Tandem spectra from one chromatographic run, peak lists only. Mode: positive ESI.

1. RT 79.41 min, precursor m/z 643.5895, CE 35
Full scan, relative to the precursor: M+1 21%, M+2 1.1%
strong (>30%): 634.884 627.086 582.016 577.211 562.020 531.694
medium (5-30%): 591.391 553.891 475.774 472.455 428.929 423.357 387.271

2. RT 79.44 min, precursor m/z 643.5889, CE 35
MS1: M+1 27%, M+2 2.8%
strong (>30%): 625.279
medium (5-30%): 622.288 616.787 603.949 599.564 583.338 574.589 568.743 493.063 382.028 307.839 288.247

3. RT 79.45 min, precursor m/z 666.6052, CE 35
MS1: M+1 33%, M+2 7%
strong (>30%): 649.488 648.543 625.299 619.272
medium (5-30%): 639.477 621.364 598.468 585.456 539.793 524.571 496.954 493.415 438.224 434.415 408.269 341.017 312.984

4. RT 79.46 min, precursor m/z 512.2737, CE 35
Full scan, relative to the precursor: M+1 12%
strong (>30%): 494.337 493.718 452.979 405.255 372.825 169.085
medium (5-30%): 476.705 472.173 466.927 423.192 367.112 340.391 330.224

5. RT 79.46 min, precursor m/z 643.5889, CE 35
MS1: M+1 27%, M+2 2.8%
strong (>30%): 627.110 626.419 606.772 569.095 494.815 346.294
medium (5-30%): 598.900 574.301 563.566 562.759 423.953 295.255

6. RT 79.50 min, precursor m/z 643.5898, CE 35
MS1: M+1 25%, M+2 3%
strong (>30%): 625.313 600.482 597.315 551.736 517.363 455.510 431.468
medium (5-30%): 635.476 619.798 607.374 567.443 562.667 541.555 484.129 478.851 425.312 385.310 378.014 365.234

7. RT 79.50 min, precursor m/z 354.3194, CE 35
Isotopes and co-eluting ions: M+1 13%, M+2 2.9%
strong (>30%): 331.138 313.255
medium (5-30%): 336.276 295.274

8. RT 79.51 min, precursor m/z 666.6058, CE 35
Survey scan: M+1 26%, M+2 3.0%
strong (>30%): 648.448 647.427 625.016 622.272
medium (5-30%): 613.023 607.443 599.807 525.563 397.043 343.279 328.190 254.990

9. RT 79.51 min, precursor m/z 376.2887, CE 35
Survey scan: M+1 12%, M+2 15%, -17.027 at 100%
strong (>30%): 359.292 358.182 341.255
medium (5-30%): 362.719 354.955 354.192 348.004 334.946 330.358 323.882 317.141 313.020 309.185 294.365 291.852 261.278 167.176 151.186
weak (<5%): 280.316

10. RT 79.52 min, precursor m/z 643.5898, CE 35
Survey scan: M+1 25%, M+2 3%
strong (>30%): 626.306 612.625 609.215 476.292
medium (5-30%): 635.274 627.002 621.114 616.180 614.644 613.958 607.249 602.046 569.185 558.986 528.273 466.494 373.182 331.298 310.106 260.070 228.012

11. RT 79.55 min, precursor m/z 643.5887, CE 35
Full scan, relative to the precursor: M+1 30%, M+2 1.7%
strong (>30%): 625.118 495.311 281.342
medium (5-30%): 635.129 626.224 615.911 607.035 599.708 575.322 545.521 357.337 313.067

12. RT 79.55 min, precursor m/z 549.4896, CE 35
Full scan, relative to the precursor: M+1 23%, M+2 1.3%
strong (>30%): 531.679 239.172
medium (5-30%): 541.057 540.284 532.787 530.768 521.178 513.246 512.575 508.164 491.579 490.229 489.421 475.001 415.271 400.275 306.780 293.169 254.727 242.179 237.289 195.946

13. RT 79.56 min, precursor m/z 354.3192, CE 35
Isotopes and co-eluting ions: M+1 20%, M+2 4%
strong (>30%): 331.087 313.254
medium (5-30%): 336.255 295.186

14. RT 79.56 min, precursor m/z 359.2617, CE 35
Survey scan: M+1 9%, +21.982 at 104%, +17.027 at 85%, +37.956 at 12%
strong (>30%): 341.316
weak (<5%): 265.169 247.261 233.293 106.057

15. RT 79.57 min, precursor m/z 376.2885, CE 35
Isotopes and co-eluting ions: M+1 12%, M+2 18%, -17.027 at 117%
strong (>30%): 366.881 359.343 358.267 345.132 341.174 313.183 151.079
medium (5-30%): 364.711 361.188 355.328 339.925 335.146 334.104 330.210 314.878 309.385 271.126 261.910 195.041 173.130

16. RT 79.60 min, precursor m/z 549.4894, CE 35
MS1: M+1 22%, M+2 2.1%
strong (>30%): 531.196 313.201 238.996
medium (5-30%): 532.151 521.518 508.091 504.566 503.508 500.175 494.123 491.331 488.798 309.245 285.137 284.229 279.237 277.228 237.099 201.971

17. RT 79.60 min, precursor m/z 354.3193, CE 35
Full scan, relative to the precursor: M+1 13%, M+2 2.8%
strong (>30%): 331.127 313.214
medium (5-30%): 336.293 295.283
weak (<5%): 337.110

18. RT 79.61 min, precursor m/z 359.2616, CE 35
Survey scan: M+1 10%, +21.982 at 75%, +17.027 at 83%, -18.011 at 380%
strong (>30%): 251.290
medium (5-30%): 355.070 349.716 330.878 314.735 313.252 283.294 265.273 262.886 243.181 230.007 187.035 147.044 135.064 120.982 105.984 102.093
weak (<5%): 345.256 287.111 197.113

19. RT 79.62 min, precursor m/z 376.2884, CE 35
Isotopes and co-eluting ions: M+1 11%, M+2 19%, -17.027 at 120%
strong (>30%): 357.682 151.029
medium (5-30%): 359.121 341.355 335.274 331.125 330.247 210.041 198.102 169.176 164.153 122.920
weak (<5%): 365.044 348.698 315.222 309.029 280.193 250.028 211.063 197.122 195.071 166.166 152.904

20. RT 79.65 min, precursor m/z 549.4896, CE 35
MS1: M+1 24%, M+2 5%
strong (>30%): 531.136 503.042 239.151
medium (5-30%): 531.859 526.102 520.041 489.543 468.817 456.522 448.382 444.026 405.328 393.347 370.990 337.257 313.369 309.002 280.944 270.321 261.229

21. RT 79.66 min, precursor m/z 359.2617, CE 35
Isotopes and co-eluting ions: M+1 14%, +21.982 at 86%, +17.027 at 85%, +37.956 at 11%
strong (>30%): 341.390
medium (5-30%): 323.294 251.315
weak (<5%): 265.275

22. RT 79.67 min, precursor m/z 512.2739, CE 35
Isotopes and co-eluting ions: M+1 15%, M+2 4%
strong (>30%): 496.817 493.130 452.772 448.220 424.263 415.449 411.409 380.784 364.335 350.171 329.155
medium (5-30%): 462.510

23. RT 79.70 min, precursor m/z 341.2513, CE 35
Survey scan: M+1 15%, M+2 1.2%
strong (>30%): 323.281
medium (5-30%): 247.313
weak (<5%): 134.967 120.986

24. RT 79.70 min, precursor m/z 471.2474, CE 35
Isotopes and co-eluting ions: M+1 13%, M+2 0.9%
strong (>30%): 430.151 217.992
medium (5-30%): 453.287 447.828 176.964
weak (<5%): 452.521 442.839 426.654 419.659 415.348

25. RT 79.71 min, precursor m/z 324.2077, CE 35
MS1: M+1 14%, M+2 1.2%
strong (>30%): 268.158
weak (<5%): 212.114

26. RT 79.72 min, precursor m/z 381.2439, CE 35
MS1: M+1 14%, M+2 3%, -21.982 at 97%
strong (>30%): 363.348
medium (5-30%): 362.261
weak (<5%): 339.679 335.212

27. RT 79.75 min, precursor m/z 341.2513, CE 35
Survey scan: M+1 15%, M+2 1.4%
strong (>30%): 323.270
medium (5-30%): 247.313
weak (<5%): 135.088

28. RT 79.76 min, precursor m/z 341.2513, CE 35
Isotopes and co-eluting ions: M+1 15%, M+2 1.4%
strong (>30%): 325.276
medium (5-30%): 324.270
weak (<5%): 307.351

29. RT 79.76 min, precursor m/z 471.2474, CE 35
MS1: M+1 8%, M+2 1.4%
strong (>30%): 447.741 430.052 217.968
medium (5-30%): 453.280 384.141 247.895
weak (<5%): 461.910 454.036 371.349 281.231 277.272 176.954

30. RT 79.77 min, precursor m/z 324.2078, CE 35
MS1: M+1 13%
strong (>30%): 268.134
weak (<5%): 212.134

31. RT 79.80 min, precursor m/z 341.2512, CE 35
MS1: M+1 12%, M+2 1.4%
strong (>30%): 323.308
medium (5-30%): 247.150
weak (<5%): 134.983 121.016

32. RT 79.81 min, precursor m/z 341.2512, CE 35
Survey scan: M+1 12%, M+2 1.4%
strong (>30%): 325.376
weak (<5%): 307.318

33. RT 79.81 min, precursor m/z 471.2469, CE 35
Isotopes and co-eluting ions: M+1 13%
strong (>30%): 430.136 217.885
medium (5-30%): 453.252 451.754 448.019 447.258 384.171 176.898
weak (<5%): 461.980 439.370 424.861 381.184 195.004 191.019

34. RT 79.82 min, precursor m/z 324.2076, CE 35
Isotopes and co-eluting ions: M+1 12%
strong (>30%): 268.161
weak (<5%): 212.102

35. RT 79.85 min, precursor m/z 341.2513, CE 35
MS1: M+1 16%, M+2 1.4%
strong (>30%): 325.361

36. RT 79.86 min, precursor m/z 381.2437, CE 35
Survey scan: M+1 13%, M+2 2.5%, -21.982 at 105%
strong (>30%): 363.221
medium (5-30%): 372.242 170.974
weak (<5%): 339.769 308.296 281.089

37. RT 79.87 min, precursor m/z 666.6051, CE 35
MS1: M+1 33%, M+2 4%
strong (>30%): 655.490 648.233 638.763
medium (5-30%): 643.019 637.746 635.346 620.372 607.421 606.519 603.363 592.957 573.239 568.841 398.299

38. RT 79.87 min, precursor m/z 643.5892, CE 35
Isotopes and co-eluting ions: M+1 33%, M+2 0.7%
strong (>30%): 635.863 626.877 625.890 603.180 260.816
medium (5-30%): 630.583 617.829 599.801 591.606 567.192 546.491 523.763 518.430 513.475 473.774 454.497 441.991 398.474 390.160 227.083 221.199

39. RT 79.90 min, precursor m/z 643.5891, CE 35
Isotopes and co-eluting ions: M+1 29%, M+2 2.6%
strong (>30%): 634.153 626.155 624.809 619.223 607.753 562.346 531.759 479.302 474.327 410.498 356.782
medium (5-30%): 611.203 608.413 565.367 555.467 545.440 499.213 473.441 397.048 352.167 326.138 277.117 221.161

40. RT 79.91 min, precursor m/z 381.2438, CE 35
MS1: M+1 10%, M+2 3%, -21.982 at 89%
strong (>30%): 363.323
medium (5-30%): 339.974
weak (<5%): 345.388 171.131

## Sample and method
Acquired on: LTQ-FT (Thermo Fisher Scientific)
Run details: blank injection
Title: LC-MS analysis of parsley
Repository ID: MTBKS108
